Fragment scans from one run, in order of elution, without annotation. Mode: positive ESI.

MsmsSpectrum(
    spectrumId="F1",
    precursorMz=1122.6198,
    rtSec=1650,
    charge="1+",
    mass_to_charge=[857.4784,573.3192,1105.6997,989.5697,909.4973,289.1383,759.3932,1007.5927,741.4529,873.5443,609.3663,493.3525,891.5879],
    h=[1000,173,172,120,92,86,73,68,49,44,39,34,33]
)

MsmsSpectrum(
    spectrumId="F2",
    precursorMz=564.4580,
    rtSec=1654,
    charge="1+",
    mass_to_charge=[270.2226,546.4438,321.1599,547.4340,458.1634,398.1668,508.3553,249.1326,231.0174,332.2690,250.1082,380.1539,382.2309,232.0587,457.2816,171.0093,201.0176,397.1259],
    h=[1000,723,268,163,161,71,70,56,50,47,44,43,43,42,42,40,35,34]
)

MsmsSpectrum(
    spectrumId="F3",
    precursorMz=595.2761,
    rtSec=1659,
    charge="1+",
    mass_to_charge=[578.2424,239.1505,321.9682,577.5556,539.2935],
    h=[1000,352,262,164,77]
)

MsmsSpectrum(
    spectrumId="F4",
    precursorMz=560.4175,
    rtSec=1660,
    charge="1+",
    mass_to_charge=[504.3613,542.4583,543.3417,560.4199,500.3760,514.4272,251.1123,417.2844,522.3718,524.4327,501.3440,525.3762,503.5789,516.3295,239.1311,218.1196,541.8255,518.3231],
    h=[1000,958,708,639,241,151,146,143,138,134,131,102,77,74,74,73,68,60]
)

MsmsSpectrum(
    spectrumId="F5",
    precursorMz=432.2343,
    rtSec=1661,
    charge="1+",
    mass_to_charge=[376.1717,432.2331,375.1683,320.1101,319.1064,225.0654,311.2916,226.0684,98.9831,123.0429,397.3027,107.0482,299.3132,363.2039,317.3249,414.0791,173.0741],
    h=[1000,640,381,371,269,242,212,125,89,75,66,61,43,42,39,35,32]
)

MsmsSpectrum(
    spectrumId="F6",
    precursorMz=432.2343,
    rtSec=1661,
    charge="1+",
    mass_to_charge=[376.1363,415.2126,375.1296,363.1801,397.2564,414.2634,311.2377,413.3864,322.9732,320.8936,377.2388,299.2755,225.1036,312.2936,344.1556,319.0363,396.3494,358.3165],
    h=[1000,935,755,667,386,237,172,94,85,82,71,65,62,61,52,47,46,45]
)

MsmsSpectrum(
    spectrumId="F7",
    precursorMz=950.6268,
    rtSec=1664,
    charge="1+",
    mass_to_charge=[765.3340,709.3192,653.2841,747.4216,821.4533,691.4363,803.5389,859.6438,765.9697,820.8069,543.3797,597.1926],
    h=[1000,873,224,178,151,83,62,44,44,35,34,32]
)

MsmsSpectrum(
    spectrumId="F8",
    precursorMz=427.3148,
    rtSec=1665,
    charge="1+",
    mass_to_charge=[427.3125,327.1974,409.2983,371.2198,397.3074,328.1893,345.2475,410.2942],
    h=[1000,542,156,120,80,37,34,27]
)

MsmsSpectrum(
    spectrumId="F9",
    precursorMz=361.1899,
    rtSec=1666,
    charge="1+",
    mass_to_charge=[305.1079],
    h=[1000]
)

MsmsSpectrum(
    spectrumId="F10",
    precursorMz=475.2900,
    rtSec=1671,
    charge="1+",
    mass_to_charge=[363.1682,307.1068,362.1932,419.2246,419.2686,251.0436,418.2552,306.1316,361.1859],
    h=[1000,539,406,278,161,80,62,41,33]
)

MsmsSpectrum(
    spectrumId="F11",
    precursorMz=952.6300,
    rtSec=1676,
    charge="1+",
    mass_to_charge=[767.3769,711.3404,766.2958,710.3640,655.3035,823.4814,749.4940,709.3467,654.2910,692.4274,805.5673,748.4869,934.6868,693.4421,861.5037,822.5985,653.2696,598.3279],
    h=[1000,701,643,509,182,182,165,154,146,121,103,93,61,58,54,53,47,36]
)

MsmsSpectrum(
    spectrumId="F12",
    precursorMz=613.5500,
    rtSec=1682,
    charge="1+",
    mass_to_charge=[269.1635,327.2514,557.3411,203.1187,595.3488,596.4980,287.1825,309.2595,381.3067,271.1770,358.3370,253.2097,199.0746,343.3074,171.0849,291.3264,185.0983,157.1115],
    h=[1000,836,427,376,363,275,246,237,169,138,136,132,126,105,104,94,88,81]
)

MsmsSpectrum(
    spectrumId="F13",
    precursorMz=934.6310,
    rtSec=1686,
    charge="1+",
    mass_to_charge=[749.3536,805.4116,693.3415,731.4794,899.6487,787.5479,843.5348,861.5639,637.2700,527.3549,675.3615,674.5728,750.2382],
    h=[1000,270,227,220,135,122,73,64,49,48,46,45,34]
)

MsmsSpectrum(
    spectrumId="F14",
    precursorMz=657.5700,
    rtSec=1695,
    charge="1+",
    mass_to_charge=[657.5762,372.2644,342.2837,371.2701,639.5125,341.2649,640.4264,203.1113,373.2434,601.4537,298.2817,204.0986,268.2224,297.1878,267.1755,343.2839,201.1623,215.0889],
    h=[1000,665,407,400,335,324,214,199,173,152,147,133,126,119,116,116,114,112]
)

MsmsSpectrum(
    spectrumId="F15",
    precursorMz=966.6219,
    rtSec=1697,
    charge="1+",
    mass_to_charge=[725.2772,781.3430,669.2273,613.2295,763.4053,837.3765,948.7179,819.4528,707.3293,782.0953,543.3136,893.6840],
    h=[1000,845,481,183,153,151,130,110,110,46,36,32]
)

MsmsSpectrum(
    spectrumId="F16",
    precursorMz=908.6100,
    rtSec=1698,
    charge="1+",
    mass_to_charge=[648.5308,890.6292,891.5334,879.6744,650.6061,283.0028,872.7051,647.7610,873.7382,628.6692,652.8324,626.6898,712.6303,287.0431,849.7141,852.6609,709.5328,836.6950],
    h=[1000,599,288,226,214,175,144,143,127,117,103,86,83,73,72,70,68,66]
)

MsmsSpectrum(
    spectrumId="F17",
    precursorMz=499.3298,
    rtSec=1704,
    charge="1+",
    mass_to_charge=[443.2675,387.2052,499.3267],
    h=[1000,197,103]
)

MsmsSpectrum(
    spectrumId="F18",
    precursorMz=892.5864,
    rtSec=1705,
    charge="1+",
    mass_to_charge=[763.3698,707.3035,819.4272,745.4410,557.2145,501.2048,801.5031,689.3873,651.2897,857.6075,539.2684,875.6791,483.1494,633.3048,874.7259,595.2430,323.1266],
    h=[1000,740,511,440,326,246,229,218,183,136,92,69,68,56,54,44,35]
)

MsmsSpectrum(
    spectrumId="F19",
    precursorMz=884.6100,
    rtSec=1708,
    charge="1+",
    mass_to_charge=[866.5497,624.5047,867.5068,884.5999,283.0109,625.5287,184.0820,848.6946,605.5035,856.6640,600.0317,797.5511,623.6338,699.4619,671.5345,855.5059,603.9158,783.5045],
    h=[1000,323,266,257,254,228,186,135,117,114,72,67,66,65,62,62,62,60]
)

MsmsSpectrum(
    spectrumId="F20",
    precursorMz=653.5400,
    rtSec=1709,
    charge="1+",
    mass_to_charge=[341.2782,369.2702,597.3450,635.5281,367.2887,342.2828,185.0780,213.0975,267.1996,171.0558,295.2052,313.2053,201.1163,159.0612,199.1133,145.0527,173.0766,636.4579],
    h=[1000,607,585,340,324,250,215,201,188,182,165,155,150,148,145,144,138,128]
)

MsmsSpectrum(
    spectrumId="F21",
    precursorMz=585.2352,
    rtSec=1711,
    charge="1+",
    mass_to_charge=[568.1543,211.1268,339.9705],
    h=[1000,215,131]
)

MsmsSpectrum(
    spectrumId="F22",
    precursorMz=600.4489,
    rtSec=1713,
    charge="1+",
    mass_to_charge=[544.3651,313.2380,314.2324,583.5083,582.3941,543.3273,270.1766,488.3773,263.1926,269.2147,545.1976,591.3682,288.2216,316.3046,298.3254,564.5014,203.2017,311.3627],
    h=[1000,857,705,345,330,154,110,94,77,59,52,51,42,40,40,38,35,35]
)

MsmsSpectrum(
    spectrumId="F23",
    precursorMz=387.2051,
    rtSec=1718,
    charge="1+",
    mass_to_charge=[331.1699,369.3147,297.3043],
    h=[1000,41,40]
)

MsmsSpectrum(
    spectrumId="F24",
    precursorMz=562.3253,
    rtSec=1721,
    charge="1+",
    mass_to_charge=[516.3184,328.1256,506.2775,544.4272,252.0964,311.1400,206.0951,255.0508,224.1172,545.4194,329.1012,208.1092,270.1988,488.3142,191.1283,543.7413,234.0607,310.1321],
    h=[1000,814,710,669,655,350,313,247,171,166,129,120,116,112,89,89,85,81]
)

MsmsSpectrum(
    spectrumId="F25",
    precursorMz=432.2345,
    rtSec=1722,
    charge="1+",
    mass_to_charge=[415.1899,397.2667,414.3129,376.1714,311.2532,413.3257,291.1147,320.8564,363.2441,375.2224,351.1735,386.2377,322.8861,312.2764,302.2392,404.2419,395.3574,396.2853],
    h=[1000,447,439,260,244,161,133,117,117,107,98,82,78,77,77,63,56,51]
)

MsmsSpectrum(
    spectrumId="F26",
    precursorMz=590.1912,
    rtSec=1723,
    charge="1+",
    mass_to_charge=[573.3885,572.4178,571.4752,530.4913,534.3779,449.4022,533.3297],
    h=[1000,174,74,54,45,36,31]
)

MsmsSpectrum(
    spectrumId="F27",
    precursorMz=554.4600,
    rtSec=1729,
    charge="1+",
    mass_to_charge=[554.4669,536.4683,498.4014,299.2941,298.2989,300.3095,535.5187,537.4560,270.2972,344.2671],
    h=[1000,302,51,47,33,33,32,23,11,11]
)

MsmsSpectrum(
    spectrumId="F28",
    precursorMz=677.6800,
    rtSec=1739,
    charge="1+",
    mass_to_charge=[339.3099,340.2717,338.3065,660.4601,621.3857,617.4230,183.9733,322.2587,603.2869,659.4255],
    h=[1000,503,484,85,82,54,52,39,34,34]
)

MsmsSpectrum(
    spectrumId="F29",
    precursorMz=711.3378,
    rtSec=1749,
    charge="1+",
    mass_to_charge=[694.3177,655.3640,693.5822,337.3365,183.9832],
    h=[1000,148,135,43,34]
)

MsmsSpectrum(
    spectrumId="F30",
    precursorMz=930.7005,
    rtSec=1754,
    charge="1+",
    mass_to_charge=[912.6794,286.9723,895.6760,638.2180,856.4456,913.7007,894.6904,874.6759,647.2369,659.4666,670.9521,769.6124,905.2011,886.4569,810.7486,373.3366,621.3816,870.7606],
    h=[1000,362,313,192,165,148,117,112,109,108,89,88,81,81,70,69,67,63]
)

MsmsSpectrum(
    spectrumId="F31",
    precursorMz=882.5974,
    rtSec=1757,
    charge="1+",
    mass_to_charge=[622.5225,864.4604,795.6064,544.3897,282.9959,623.5430,621.5387,865.5443,846.5723,724.2897,836.6003,821.2592,822.7043,781.6458,826.7269,796.6164,848.9316,599.6802],
    h=[1000,551,523,291,224,161,149,114,114,105,102,99,97,94,91,80,77,72]
)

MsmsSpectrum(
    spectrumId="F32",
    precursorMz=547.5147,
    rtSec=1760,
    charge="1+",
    mass_to_charge=[210.1662,530.5016,227.1438,547.5139,529.5192,512.5141,531.2181],
    h=[1000,800,302,45,39,35,32]
)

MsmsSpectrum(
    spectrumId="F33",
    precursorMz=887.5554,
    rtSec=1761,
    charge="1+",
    mass_to_charge=[627.5651,282.9557,605.5637,869.5148,645.6098,341.2491],
    h=[1000,529,226,77,42,42]
)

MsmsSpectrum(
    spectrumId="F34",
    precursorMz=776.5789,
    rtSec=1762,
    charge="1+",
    mass_to_charge=[758.5576,591.5231,183.9953,577.5317,592.1726],
    h=[1000,922,914,396,43]
)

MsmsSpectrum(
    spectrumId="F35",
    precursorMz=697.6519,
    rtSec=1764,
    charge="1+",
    mass_to_charge=[679.4764,641.3646,680.4096,599.5883,298.3182,184.0560,667.3730,323.3378,475.3273,623.4960,639.5062,651.5327,459.2750,564.4958,642.4514,662.5145,661.4652,512.4821],
    h=[1000,792,584,301,234,192,191,171,101,97,89,86,85,76,76,71,71,66]
)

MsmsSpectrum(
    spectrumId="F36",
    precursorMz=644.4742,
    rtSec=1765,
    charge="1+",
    mass_to_charge=[132.0565,627.5184,626.5442,359.2652,341.2686,285.2404,625.6177,191.1911,588.4305,587.5273,360.2544,342.2567,355.3831,609.4934,303.2677,267.2355,585.5155,385.2105],
    h=[1000,556,550,491,342,218,158,154,150,133,133,128,112,108,105,100,94,78]
)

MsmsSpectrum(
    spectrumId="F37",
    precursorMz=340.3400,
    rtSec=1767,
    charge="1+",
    mass_to_charge=[322.3176,304.3104,323.3219,305.3011,255.2299,269.2520,241.2197,283.2621,227.1828,321.3643],
    h=[1000,518,406,207,40,40,36,35,33,32]
)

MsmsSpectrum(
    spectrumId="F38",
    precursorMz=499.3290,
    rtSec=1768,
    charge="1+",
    mass_to_charge=[443.2673,499.3296,387.2049,331.1428],
    h=[1000,762,572,75]
)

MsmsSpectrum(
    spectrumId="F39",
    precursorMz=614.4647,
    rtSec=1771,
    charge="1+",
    mass_to_charge=[597.3997,596.3187,558.4014,327.1736,328.2440,481.3303,275.0923,579.4578,513.4033,559.3858,269.2665,605.9103,357.0708,358.1479,309.3149,598.8842,228.8581,527.3710],
    h=[1000,497,340,269,267,253,202,135,120,102,83,73,57,56,53,48,46,45]
)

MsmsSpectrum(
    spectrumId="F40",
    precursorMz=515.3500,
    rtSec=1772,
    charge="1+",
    mass_to_charge=[459.2894,403.2290,402.2242,458.2867,415.3143,433.3249,347.1410,347.1610,270.2763,346.1626,333.2387,363.2478,401.2202],
    h=[1000,470,314,313,122,100,84,82,81,79,78,57,31]
)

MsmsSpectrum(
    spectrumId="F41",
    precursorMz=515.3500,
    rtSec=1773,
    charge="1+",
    mass_to_charge=[458.3197,459.2503,457.3772],
    h=[1000,649,140]
)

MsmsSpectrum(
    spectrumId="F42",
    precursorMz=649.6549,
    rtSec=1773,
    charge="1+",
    mass_to_charge=[184.0719,312.3236,338.3386,185.0759,321.3141,303.3050,119.0848,97.1004,537.2683],
    h=[1000,812,135,79,67,56,37,35,34]
)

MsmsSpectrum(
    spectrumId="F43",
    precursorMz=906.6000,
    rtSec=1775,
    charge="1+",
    mass_to_charge=[888.6325,889.5747,646.6061,860.4988,870.7262,772.8008,862.6502,591.4836,746.4949,647.5583,831.5220,890.8634,607.5273,783.7546,298.2438,608.6108,546.3945,301.1023],
    h=[1000,656,447,330,279,263,234,196,173,163,152,145,130,125,123,117,115,114]
)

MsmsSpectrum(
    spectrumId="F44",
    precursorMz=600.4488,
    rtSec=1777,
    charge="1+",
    mass_to_charge=[313.2361,314.2633,583.3816,582.3383,544.2682,513.4081,203.1252,270.3220,493.4965,512.7131,269.2695,271.2975,341.2791,337.7311,324.2485,542.0563,526.2938,344.3629],
    h=[1000,870,304,218,172,143,68,62,55,53,51,50,42,40,39,36,36,35]
)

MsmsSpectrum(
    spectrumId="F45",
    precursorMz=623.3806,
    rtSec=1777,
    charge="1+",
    mass_to_charge=[511.2574,455.1947,567.3194,184.0720,399.1327,623.3810],
    h=[1000,518,303,98,95,45]
)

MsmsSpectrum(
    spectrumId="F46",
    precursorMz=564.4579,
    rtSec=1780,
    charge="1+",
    mass_to_charge=[564.4653,270.2428,546.4518,508.4066,316.2899,265.1089,332.2888,423.3612,547.3961],
    h=[1000,774,259,198,91,57,40,35,31]
)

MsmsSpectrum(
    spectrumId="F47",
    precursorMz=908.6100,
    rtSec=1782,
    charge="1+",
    mass_to_charge=[648.4968,890.6101,891.6697,650.5548,647.5290,283.0215,649.4549,873.7945,879.5784,666.5607,591.5336,628.5621,626.5407,723.7314,570.4547,852.7335,327.2433,848.6213],
    h=[1000,441,349,252,221,205,144,143,119,114,105,97,83,80,68,66,65,56]
)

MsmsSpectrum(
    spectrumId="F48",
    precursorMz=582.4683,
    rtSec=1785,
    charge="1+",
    mass_to_charge=[372.3266,298.2966,564.4827,373.3146,316.3202,526.2921,565.5283,456.3416,354.3109,342.3039,299.2556,311.1612],
    h=[1000,653,653,630,551,102,70,52,45,42,35,34]
)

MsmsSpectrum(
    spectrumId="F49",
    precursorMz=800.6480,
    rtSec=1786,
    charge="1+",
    mass_to_charge=[782.5554,183.9633,580.3532,615.5195,620.4284,601.5673,764.5408,482.3152,464.3175,628.5151,606.5098,783.5092,463.3574,194.9079,659.5935,766.6455,409.2183,546.3721],
    h=[1000,570,237,205,125,86,86,86,80,69,67,61,59,51,48,46,35,32]
)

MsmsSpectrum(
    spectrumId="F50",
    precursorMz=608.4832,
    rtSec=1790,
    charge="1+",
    mass_to_charge=[608.4883,298.2448,590.4671,299.2316,591.4523,337.1470,552.3370,371.0034],
    h=[1000,956,233,136,76,48,44,31]
)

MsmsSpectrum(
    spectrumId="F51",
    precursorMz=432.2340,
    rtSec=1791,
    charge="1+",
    mass_to_charge=[312.2946,311.2921,313.3010,98.9834,377.1824,183.1341,352.7175],
    h=[1000,591,242,222,120,87,72]
)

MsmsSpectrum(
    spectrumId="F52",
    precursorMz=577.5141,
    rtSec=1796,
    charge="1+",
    mass_to_charge=[577.5068,265.1794,239.1527,321.2247,503.4797,559.4507,247.1849,521.3207,237.1416,151.1068,135.0914,149.0690,123.0100,341.3152,560.4525,137.0608,267.2484,165.0543],
    h=[1000,280,147,88,62,57,52,41,36,23,23,21,21,18,18,17,17,16]
)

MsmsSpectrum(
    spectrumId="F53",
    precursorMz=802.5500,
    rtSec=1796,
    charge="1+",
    mass_to_charge=[184.0720,219.1727,220.1763,603.5300,185.0757],
    h=[1000,239,109,61,48]
)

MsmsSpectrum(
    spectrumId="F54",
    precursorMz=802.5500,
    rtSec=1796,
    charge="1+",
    mass_to_charge=[219.1151,603.5504,785.5249,220.1200,784.6609,617.5646,184.0342,729.4436,783.7368,203.0820,728.6383,561.2220],
    h=[1000,607,492,479,425,221,170,119,70,66,35,32]
)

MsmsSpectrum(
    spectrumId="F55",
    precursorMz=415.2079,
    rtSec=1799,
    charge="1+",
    mass_to_charge=[119.0846,270.2769,171.1365,271.2802,172.1400],
    h=[1000,327,301,68,37]
)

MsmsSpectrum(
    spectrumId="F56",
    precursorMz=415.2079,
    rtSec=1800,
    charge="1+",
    mass_to_charge=[119.0457,270.2518,295.0804,171.0962,271.2787,277.1523,126.9709,133.0143,397.2675,279.1551,91.1034],
    h=[1000,303,269,153,80,78,70,52,39,36,32]
)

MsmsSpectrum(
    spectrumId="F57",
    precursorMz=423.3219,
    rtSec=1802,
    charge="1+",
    mass_to_charge=[367.2677,405.2705,408.3675,395.2514,339.2150,311.2031,406.3499,353.2277,377.3100,323.2354],
    h=[1000,399,121,89,80,70,54,33,33,32]
)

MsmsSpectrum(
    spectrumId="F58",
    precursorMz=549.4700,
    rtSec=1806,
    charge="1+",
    mass_to_charge=[271.2592,270.2548,493.3589,219.1154,220.1338,531.4622,306.1893,305.1679,532.4989,211.1454,210.1230,540.7921],
    h=[1000,940,281,190,154,121,98,91,73,37,33,31]
)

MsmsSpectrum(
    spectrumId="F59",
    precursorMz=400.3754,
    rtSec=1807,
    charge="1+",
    mass_to_charge=[298.2746,129.0013,345.1404,382.2830,344.2519,311.3002],
    h=[1000,415,128,48,48,44]
)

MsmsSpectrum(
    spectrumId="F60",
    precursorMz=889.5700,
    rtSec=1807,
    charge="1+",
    mass_to_charge=[283.0166,184.0719,284.0199,285.0195,607.5463,185.0745,505.2307,265.0047,236.0266,207.9960,765.1430,791.7520,358.3443,744.9962,710.1318,551.1568,91.9047,305.1981],
    h=[1000,528,337,174,124,106,105,83,74,68,66,63,61,60,57,56,55,54]
)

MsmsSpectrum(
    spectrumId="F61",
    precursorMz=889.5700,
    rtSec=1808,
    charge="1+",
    mass_to_charge=[629.5626,505.2646,871.5826,283.0007,628.5643,627.6018,607.6779,284.0392,872.5040,605.4691,284.9665,830.5704,704.6773,690.6702,853.5667,854.4962,641.6719,606.6314],
    h=[1000,325,317,276,247,154,110,109,98,63,62,45,45,41,38,37,37,35]
)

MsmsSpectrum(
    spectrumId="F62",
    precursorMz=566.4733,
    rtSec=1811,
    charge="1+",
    mass_to_charge=[548.4954,298.2816,549.4723,316.2959,295.2053,356.2505,510.3911],
    h=[1000,439,102,89,75,53,41]
)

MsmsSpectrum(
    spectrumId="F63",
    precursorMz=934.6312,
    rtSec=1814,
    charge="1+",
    mass_to_charge=[749.3897,674.6036,693.4364,805.4514,787.5247,899.7102,731.4791,916.7169,527.4248,843.5583,878.6576,673.6329,282.9179,917.9196,861.7858,286.9138,639.5074,637.4380],
    h=[1000,526,298,215,176,169,168,111,106,94,82,72,60,45,42,40,37,33]
)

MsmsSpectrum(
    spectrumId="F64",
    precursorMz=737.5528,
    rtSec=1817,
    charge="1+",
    mass_to_charge=[183.9722,737.5596,719.4438,681.4133,720.5241,552.5703,639.5764,661.4733,263.2521,702.5853,497.3329,701.3006,496.3651,691.6506,184.9750,475.3583,578.6090,613.6227],
    h=[1000,887,686,225,223,195,179,157,138,125,123,122,118,114,110,109,101,91]
)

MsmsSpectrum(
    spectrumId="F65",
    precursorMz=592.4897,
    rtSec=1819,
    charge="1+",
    mass_to_charge=[298.2682,574.4919,321.1667,299.2834,575.4594,536.3092],
    h=[1000,390,175,118,105,38]
)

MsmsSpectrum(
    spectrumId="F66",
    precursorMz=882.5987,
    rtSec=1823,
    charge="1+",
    mass_to_charge=[622.4911,864.7772,795.4931,864.1149,282.9579,623.5081,865.8744,847.6135,826.6303,683.6621,846.0898,544.3237,796.5905,784.6131,621.5540,600.4850,822.6787,852.9692],
    h=[1000,578,337,334,269,212,148,115,92,91,89,86,80,73,71,71,66,64]
)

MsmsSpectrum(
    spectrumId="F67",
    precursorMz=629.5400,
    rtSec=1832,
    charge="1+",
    mass_to_charge=[341.2935,342.2798,629.5443,345.2655,343.2753,271.2033,289.2389,611.4588,267.2132,573.4423,270.2139,203.1305,555.5355],
    h=[1000,472,339,210,192,84,60,48,40,40,32,31,31]
)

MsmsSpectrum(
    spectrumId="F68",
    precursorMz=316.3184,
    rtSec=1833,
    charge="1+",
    mass_to_charge=[316.3144,270.2225,298.2444,106.0688,297.2797,284.2806,88.1048,260.0980],
    h=[1000,115,42,23,18,10,7,6]
)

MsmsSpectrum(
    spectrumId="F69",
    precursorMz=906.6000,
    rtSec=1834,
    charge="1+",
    mass_to_charge=[888.6761,889.5984,646.4847,850.6142,877.6714,605.5494,848.7003,497.2905,871.6908,607.6664,609.2863,862.6084,896.4578,622.4806,721.7239,664.6240,860.6710,551.2101],
    h=[1000,517,504,140,136,123,112,110,109,109,107,103,103,100,95,93,82,82]
)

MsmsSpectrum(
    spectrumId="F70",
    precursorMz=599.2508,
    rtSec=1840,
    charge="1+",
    mass_to_charge=[582.2264,313.2302,225.1493,581.5974,339.9076,543.3381,269.1671,580.6710],
    h=[1000,910,340,225,179,158,66,60]
)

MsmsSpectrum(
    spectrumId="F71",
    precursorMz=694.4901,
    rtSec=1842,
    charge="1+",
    mass_to_charge=[184.0719,495.2643,551.3204,185.0755,270.2795,227.2175,97.9302,558.7338,305.1002,434.8332,170.7931,241.8256,360.8021,688.1459,151.1599,238.2188,267.8583,432.3200],
    h=[1000,127,104,100,54,39,38,37,36,34,33,33,33,33,32,32,31,31]
)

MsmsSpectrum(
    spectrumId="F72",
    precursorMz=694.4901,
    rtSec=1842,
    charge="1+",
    mass_to_charge=[607.3948,638.3857,676.4819,184.0432,337.2978,677.5433,582.4292,637.4207,532.5397,659.4309],
    h=[1000,367,246,161,84,84,50,45,38,37]
)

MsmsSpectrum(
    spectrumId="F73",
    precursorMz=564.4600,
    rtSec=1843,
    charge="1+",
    mass_to_charge=[508.4258,270.2700,546.4595,528.3514,254.2767,547.4808,265.0887,332.3299,321.2108,458.2756],
    h=[1000,880,295,191,79,74,71,55,39,33]
)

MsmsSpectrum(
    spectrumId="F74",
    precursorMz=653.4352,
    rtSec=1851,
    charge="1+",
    mass_to_charge=[635.4123,533.3109,597.3125,517.3333,515.3368,341.2542,369.2216,259.0018,625.3275,365.1913,199.0440,251.1497,342.2394,367.3160,383.2339,277.0467,171.0298,636.5385],
    h=[1000,689,441,268,258,197,114,93,89,78,76,68,59,59,47,45,45,42]
)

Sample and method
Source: Homo sapiens
Mass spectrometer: LTQ Orbitrap Velos
Preparation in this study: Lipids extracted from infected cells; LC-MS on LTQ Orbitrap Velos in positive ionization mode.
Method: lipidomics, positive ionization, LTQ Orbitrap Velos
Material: cells
Time: 12 h post-infection
Strain: 2B4
Dose: MOI 5
Treatment: icSARS-CoV delta ORF6 mutant infection
Project: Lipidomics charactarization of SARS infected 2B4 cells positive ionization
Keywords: proteomics
Accession: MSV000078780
